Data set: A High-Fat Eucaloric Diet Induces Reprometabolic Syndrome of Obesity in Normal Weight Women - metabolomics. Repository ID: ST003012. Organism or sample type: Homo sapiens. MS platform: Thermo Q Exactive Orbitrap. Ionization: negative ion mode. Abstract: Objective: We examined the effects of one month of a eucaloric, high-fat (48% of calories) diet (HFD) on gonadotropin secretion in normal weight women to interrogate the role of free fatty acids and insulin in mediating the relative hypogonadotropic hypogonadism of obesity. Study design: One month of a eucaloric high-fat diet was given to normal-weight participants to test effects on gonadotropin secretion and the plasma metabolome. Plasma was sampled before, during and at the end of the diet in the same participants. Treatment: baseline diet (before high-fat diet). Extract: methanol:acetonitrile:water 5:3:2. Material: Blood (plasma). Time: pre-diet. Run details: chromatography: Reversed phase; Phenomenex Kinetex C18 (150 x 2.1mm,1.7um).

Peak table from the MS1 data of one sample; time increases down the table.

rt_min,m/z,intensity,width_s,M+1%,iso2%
4.35,230.909,1.3e4,3,-,-
4.36,101.932,1.5e4,2,-,-
4.36,203.990,1.5e4,18,-,-
4.37,145.061,1.7e4,4,-,-
4.38,260.818,1.4e4,2,-,-
4.40,256.847,2.6e4,12,-,-
4.40,172.965,1.7e4,7,-,-
4.40,269.983,1.7e4,19,-,-
4.40,187.072,1.5e4,5,-,-
4.40,199.851,1.5e4,4,-,-
4.40,233.867,1.5e4,4,-,-
4.40,258.923,1.4e4,7,-,-
4.40,172.885,1.4e4,5,-,-
4.40,160.935,1.4e4,4,-,-
4.40,99.055,1.4e4,3,-,-
4.40,199.170,1.4e4,7,-,-
4.40,155.007,1.3e4,4,-,-
4.41,139.943,2.1e4,12,-,-
4.41,142.943,1.9e4,8,-,-
4.41,132.981,2.6e4,30,-,-
4.41,307.908,1.6e4,31,-,-
4.42,253.988,2.0e4,13,-,-
4.42,260.902,1.4e4,7,-,-
4.43,198.052,2.0e4,15,-,-
4.43,247.886,2.0e4,6,-,-
4.43,101.932,1.8e4,4,-,-
4.43,258.944,1.8e4,9,-,-
4.43,341.796,1.6e4,4,-,-
4.43,142.019,1.6e4,3,-,-
4.43,88.039,1.4e4,7,-,-
4.44,160.976,8.6e4,28,-,-
4.44,178.941,1.9e4,26,-,-
4.44,109.014,1.6e4,19,-,-
4.44,161.012,1.5e4,7,-,-
4.44,151.014,1.5e4,17,-,-
4.44,118.003,1.4e4,4,-,-
4.44,187.097,1.3e4,2,-,-
4.44,111.038,1.3e4,5,-,-
4.44,224.938,4.1e4,20,-,-
4.44,252.970,1.6e4,22,-,-
4.44,207.052,1.2e4,6,-,-
4.44,110.071,1.2e4,6,-,-
4.44,154.994,1.1e4,5,-,-
4.45,238.954,3.4e4,28,-,-
4.45,146.045,1.2e4,5,-,-
4.45,77.968,1.1e4,5,-,-
4.46,146.960,6.9e4,29,-,-
4.46,118.965,3.1e4,29,-,-
4.46,99.990,2.2e4,5,-,-
4.46,178.932,1.7e4,24,-,-
4.49,172.997,2.0e4,4,-,-
4.49,272.861,1.8e4,17,-,-
4.49,147.055,1.3e4,8,-,-
4.49,198.905,1.2e4,6,-,-
4.49,115.002,1.8e4,26,-,-
4.49,218.006,1.7e4,22,-,-
4.49,207.088,1.4e4,7,-,-
4.49,199.919,1.2e4,7,-,-
4.50,185.154,1.4e4,7,-,-
4.50,142.040,1.2e4,4,-,-
4.50,171.498,1.5e4,10,-,-
4.51,146.045,1.7e4,17,-,-
4.51,189.041,1.5e4,6,-,-
4.51,112.026,1.3e4,5,-,-
4.53,116.924,6.6e4,10,-,-
4.53,269.861,1.7e4,8,-,-
4.53,187.097,1.3e4,14,-,-
4.53,203.067,1.3e4,14,-,-
4.53,266.862,1.1e4,6,-,-
4.53,112.022,1.1e4,3,-,-
4.55,139.061,1.1e4,6,-,-
4.57,137.071,1.5e4,7,-,-
4.57,118.926,2.2e5,2,-,-
4.57,129.066,1.5e4,19,-,-
4.57,208.940,1.4e4,7,-,-
4.57,89.994,1.2e4,8,-,-
4.57,75.018,1.1e4,7,-,-
4.57,137.966,1.1e4,5,-,-
4.59,196.943,2.2e4,27,-,-
4.59,212.917,1.3e4,3,-,-
4.59,131.081,1.1e4,11,-,-
4.59,88.039,1.2e4,17,-,-
4.60,172.997,1.4e4,6,-,-
4.60,145.032,1.2e4,18,-,-
4.60,75.027,1.2e4,6,-,-
4.62,134.896,1.2e4,11,-,-
4.62,118.926,2.2e5,4,-,-
4.62,190.062,1.5e4,8,-,-
4.62,196.910,1.2e4,6,-,-
4.62,214.939,1.1e4,6,-,-
4.62,158.045,1.1e4,4,-,-
4.63,122.035,2.7e5,5,-,-
4.63,128.009,1.2e4,5,-,-
4.63,89.034,1.1e4,6,-,-
4.66,118.003,1.1e4,4,-,-
4.68,134.071,1.2e4,14,-,-
4.68,129.018,1.1e4,2,-,-
4.69,118.926,2.1e5,3,-,-
4.70,185.056,1.2e4,9,-,-
4.70,117.045,1.1e4,14,-,-
